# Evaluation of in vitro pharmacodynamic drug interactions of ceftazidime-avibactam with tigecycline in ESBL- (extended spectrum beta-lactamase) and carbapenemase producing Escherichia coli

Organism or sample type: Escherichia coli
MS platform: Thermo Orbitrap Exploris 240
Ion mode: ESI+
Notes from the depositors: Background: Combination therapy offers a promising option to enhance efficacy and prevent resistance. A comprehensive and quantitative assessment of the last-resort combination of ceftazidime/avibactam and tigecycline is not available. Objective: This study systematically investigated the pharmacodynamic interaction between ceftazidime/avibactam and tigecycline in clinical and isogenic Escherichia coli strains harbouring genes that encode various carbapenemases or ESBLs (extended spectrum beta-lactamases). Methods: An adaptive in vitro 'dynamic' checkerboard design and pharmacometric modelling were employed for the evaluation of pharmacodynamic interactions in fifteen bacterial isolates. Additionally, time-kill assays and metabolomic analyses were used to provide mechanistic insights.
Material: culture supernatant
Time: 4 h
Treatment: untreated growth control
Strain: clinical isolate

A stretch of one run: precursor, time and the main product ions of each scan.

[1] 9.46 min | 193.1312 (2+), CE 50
large at m/z 70.065 / 228.406.
medium at m/z 60.056 / 86.096 / 175.119 / 288.203.
small at m/z 71.774 / 118.870 / 124.131 / 127.528 / 132.123 / 157.338.

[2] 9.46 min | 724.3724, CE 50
large at m/z 115.087 / 301.205 / 724.376.
medium at m/z 304.258.

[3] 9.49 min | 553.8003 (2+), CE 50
large at m/z 143.118 / 187.107 / 228.417.
medium at m/z 127.087 / 128.071 / 155.081 / 835.475.

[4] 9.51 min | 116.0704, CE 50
large at m/z 70.065 / 116.070.

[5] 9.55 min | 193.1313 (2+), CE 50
large at m/z 70.065.
medium at m/z 60.056 / 86.096 / 116.071 / 175.119 / 228.409 / 288.204.
small at m/z 71.068 / 72.081 / 96.103 / 115.086 / 158.092 / 230.064 / 342.571.

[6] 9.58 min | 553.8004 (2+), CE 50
large at m/z 115.086 / 127.087 / 143.118 / 155.082 / 187.108 / 228.424 / 835.477 / 936.486.
medium at m/z 244.130 / 283.107 / 312.126 / 392.591 / 564.714 / 920.492.

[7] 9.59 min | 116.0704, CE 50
large at m/z 70.065 / 116.070.

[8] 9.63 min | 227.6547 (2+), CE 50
large at m/z 70.065.
medium at m/z 84.081 / 86.096 / 130.086 / 147.113 / 183.149 / 244.166.
small at m/z 71.068 / 129.102 / 211.144.

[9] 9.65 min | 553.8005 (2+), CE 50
large at m/z 127.087 / 143.118 / 155.082 / 187.108 / 228.426 / 936.487.
medium at m/z 130.227 / 143.176 / 183.150 / 184.871 / 199.032 / 228.395 / 339.761 / 586.753 / 835.477.

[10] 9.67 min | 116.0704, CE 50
large at m/z 70.065 / 116.070.

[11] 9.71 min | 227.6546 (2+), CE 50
large at m/z 70.065.
medium at m/z 84.081 / 86.096 / 130.086 / 147.113 / 183.149 / 244.166.
small at m/z 71.068 / 115.087 / 129.102 / 211.144.

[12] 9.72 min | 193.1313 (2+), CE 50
large at m/z 70.065.
medium at m/z 71.068 / 86.096 / 175.119 / 228.399 / 228.432 / 288.201.
small at m/z 60.056 / 69.070 / 72.081 / 95.060 / 110.071 / 112.087 / 115.087 / 116.071 / 130.098 / 136.075 / 156.113 / 158.093 / 160.378 / 172.260 / 176.122 / 289.205 / 357.508.

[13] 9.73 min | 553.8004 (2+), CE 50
large at m/z 127.087 / 143.118 / 187.108 / 228.412 / 936.482.
medium at m/z 115.087 / 153.787 / 155.082 / 158.038 / 337.222 / 835.475.

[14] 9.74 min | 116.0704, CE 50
large at m/z 70.065 / 116.070.

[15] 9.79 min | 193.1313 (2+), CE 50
large at m/z 70.065.
medium at m/z 60.056 / 86.096 / 116.071 / 175.119 / 288.203.
small at m/z 69.070 / 71.068 / 95.060 / 110.071 / 112.087 / 130.097 / 156.113 / 158.092 / 228.417 / 271.177.

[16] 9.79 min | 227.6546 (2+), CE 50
large at m/z 70.065.
medium at m/z 84.081 / 86.096 / 183.149 / 244.165.
small at m/z 69.070 / 71.068 / 84.044 / 110.071 / 115.086 / 116.070 / 129.102 / 130.086 / 147.113 / 211.144.

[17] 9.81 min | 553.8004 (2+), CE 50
large at m/z 127.086 / 143.118 / 155.082 / 187.108 / 228.405 / 228.436 / 244.129 / 665.371 / 821.466 / 835.481 / 936.495.
medium at m/z 115.086 / 135.477 / 147.430 / 217.132 / 224.779 / 237.354 / 341.167 / 443.612 / 578.416 / 920.500 / 937.481 / 988.776.

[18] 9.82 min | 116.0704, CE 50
large at m/z 70.065 / 116.070.

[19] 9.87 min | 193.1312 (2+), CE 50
large at m/z 70.065.
medium at m/z 86.096 / 175.119 / 288.203.
small at m/z 60.055 / 69.070 / 71.068 / 72.081 / 112.087 / 115.087 / 116.070 / 130.097 / 156.113 / 158.092 / 228.406 / 228.437 / 271.177.

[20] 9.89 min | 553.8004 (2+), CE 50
large at m/z 143.118 / 155.082 / 228.410 / 228.440.
medium at m/z 187.108 / 336.358 / 346.055 / 936.497.

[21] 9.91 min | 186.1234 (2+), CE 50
large at m/z 70.065.
medium at m/z 72.081 / 175.119 / 228.406 / 274.188.
small at m/z 55.054 / 59.974 / 60.056 / 71.068 / 85.726 / 112.087 / 114.103 / 116.071 / 130.097 / 142.098 / 158.093 / 169.098 / 215.139 / 228.437 / 239.150 / 257.160.

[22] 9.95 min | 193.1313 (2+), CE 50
large at m/z 70.065.
medium at m/z 60.056 / 86.096 / 175.119 / 228.426 / 288.203.
small at m/z 60.762 / 60.848 / 69.070 / 75.432 / 77.707 / 84.435 / 94.832 / 116.071 / 156.113 / 158.093 / 271.173.

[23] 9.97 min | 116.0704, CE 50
large at m/z 70.065 / 116.070.

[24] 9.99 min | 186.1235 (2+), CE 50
large at m/z 70.065.
medium at m/z 72.081 / 175.119 / 274.187.
small at m/z 55.054 / 60.056 / 71.068 / 85.040 / 115.086 / 116.071 / 130.097 / 142.098 / 158.093 / 228.406 / 228.437 / 257.159.

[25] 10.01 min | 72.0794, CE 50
large at m/z 55.054 / 72.081.
medium at m/z 57.057.
small at m/z 42.034 / 53.039.

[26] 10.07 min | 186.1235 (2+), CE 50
large at m/z 70.065 / 228.406.
medium at m/z 69.449 / 72.081 / 73.401 / 135.685 / 175.120 / 212.486 / 228.438 / 329.368 / 354.305.

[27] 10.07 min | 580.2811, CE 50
large at m/z 66.053 / 72.081 / 105.022 / 148.060 / 159.113 / 174.810.

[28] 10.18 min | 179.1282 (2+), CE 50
large at m/z 70.065 / 84.081 / 86.096.
medium at m/z 129.102 / 130.086 / 147.113 / 228.426.
small at m/z 53.816 / 69.070 / 71.068 / 73.916 / 114.997 / 144.484.

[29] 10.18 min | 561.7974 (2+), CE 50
large at m/z 143.118 / 228.417 / 851.472 / 952.486.
medium at m/z 127.087 / 155.082 / 187.108 / 287.146 / 425.484 / 499.774 / 754.489 / 884.427.

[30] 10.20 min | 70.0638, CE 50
large at m/z 70.065.
small at m/z 43.054 / 68.049.

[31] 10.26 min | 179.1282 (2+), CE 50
large at m/z 70.065 / 84.081 / 86.096 / 228.419.
medium at m/z 54.847 / 130.086 / 147.113 / 288.401.

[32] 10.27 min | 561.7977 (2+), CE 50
large at m/z 228.418.
medium at m/z 117.909 / 122.558 / 127.087 / 143.118 / 187.108 / 210.056 / 241.521 / 559.479 / 851.472 / 875.472 / 952.485.

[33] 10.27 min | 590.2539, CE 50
large at m/z 70.065 / 590.248.
medium at m/z 72.080 / 118.034 / 197.103 / 319.135 / 462.197 / 487.223 / 533.231.

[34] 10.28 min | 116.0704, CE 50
large at m/z 70.065.
medium at m/z 116.070.

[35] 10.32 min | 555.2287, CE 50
large at m/z 64.092 / 70.065 / 134.071 / 139.825 / 190.837 / 267.202 / 528.308.

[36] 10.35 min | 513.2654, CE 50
large at m/z 228.410.
medium at m/z 70.065.
small at m/z 82.115 / 136.499.

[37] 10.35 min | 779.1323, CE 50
large at m/z 228.396 / 228.427.
medium at m/z 91.753 / 102.120 / 107.593 / 111.218 / 113.654 / 148.505 / 180.610 / 181.687 / 215.162 / 261.686.

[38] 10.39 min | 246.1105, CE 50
large at m/z 70.065 / 71.068.

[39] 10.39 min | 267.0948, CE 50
large at m/z 152.032 / 168.826 / 170.042 / 267.097.

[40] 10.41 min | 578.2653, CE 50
large at m/z 70.065 / 228.425.
medium at m/z 62.210 / 62.360 / 72.081 / 79.647 / 85.139 / 228.395.

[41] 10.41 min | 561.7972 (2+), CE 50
large at m/z 127.086 / 129.102 / 132.333 / 143.118 / 213.277 / 228.405 / 228.430 / 305.647 / 556.817.

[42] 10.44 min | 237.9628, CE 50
large at m/z 72.080 / 77.027 / 84.081 / 108.981 / 156.999.

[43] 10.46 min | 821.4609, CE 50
large at m/z 127.087 / 821.462.
medium at m/z 102.118 / 115.087 / 155.082 / 166.015 / 183.151 / 197.103 / 237.903 / 258.837 / 337.221 / 429.001 / 608.338 / 776.729.

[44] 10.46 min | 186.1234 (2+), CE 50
large at m/z 70.065.
medium at m/z 60.055 / 72.081 / 175.119 / 228.428 / 274.187.
small at m/z 58.949 / 97.461 / 294.389.

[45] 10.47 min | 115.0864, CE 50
large at m/z 70.065.
medium at m/z 115.086.
small at m/z 40.159 / 41.125 / 49.086 / 55.335 / 73.676 / 75.821 / 97.076.

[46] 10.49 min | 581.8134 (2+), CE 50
large at m/z 127.086 / 143.081 / 171.077 / 183.149 / 228.399 / 228.431 / 555.291 / 612.313 / 973.632.

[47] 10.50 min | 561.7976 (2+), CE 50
large at m/z 127.086 / 143.118 / 147.871 / 155.081 / 155.966 / 187.107 / 228.401 / 228.434.
medium at m/z 128.943 / 402.676 / 413.351.

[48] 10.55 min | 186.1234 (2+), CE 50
large at m/z 70.065 / 72.081 / 228.417.
medium at m/z 60.056 / 116.071 / 175.118 / 274.188.
small at m/z 85.040 / 101.224 / 158.092 / 269.948 / 293.270.

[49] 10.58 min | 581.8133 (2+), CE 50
large at m/z 127.086 / 143.082 / 143.118 / 155.082 / 171.077 / 183.149 / 228.401 / 228.434 / 418.225 / 539.037 / 555.289 / 612.307 / 725.396 / 822.434 / 879.450 / 992.510.

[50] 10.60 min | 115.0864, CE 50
large at m/z 70.065.
medium at m/z 115.087.
small at m/z 87.480.

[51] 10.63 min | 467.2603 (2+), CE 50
large at m/z 228.410.
medium at m/z 110.072 / 155.118 / 156.076 / 228.441 / 254.914 / 260.473.
small at m/z 117.945 / 119.259 / 849.291.
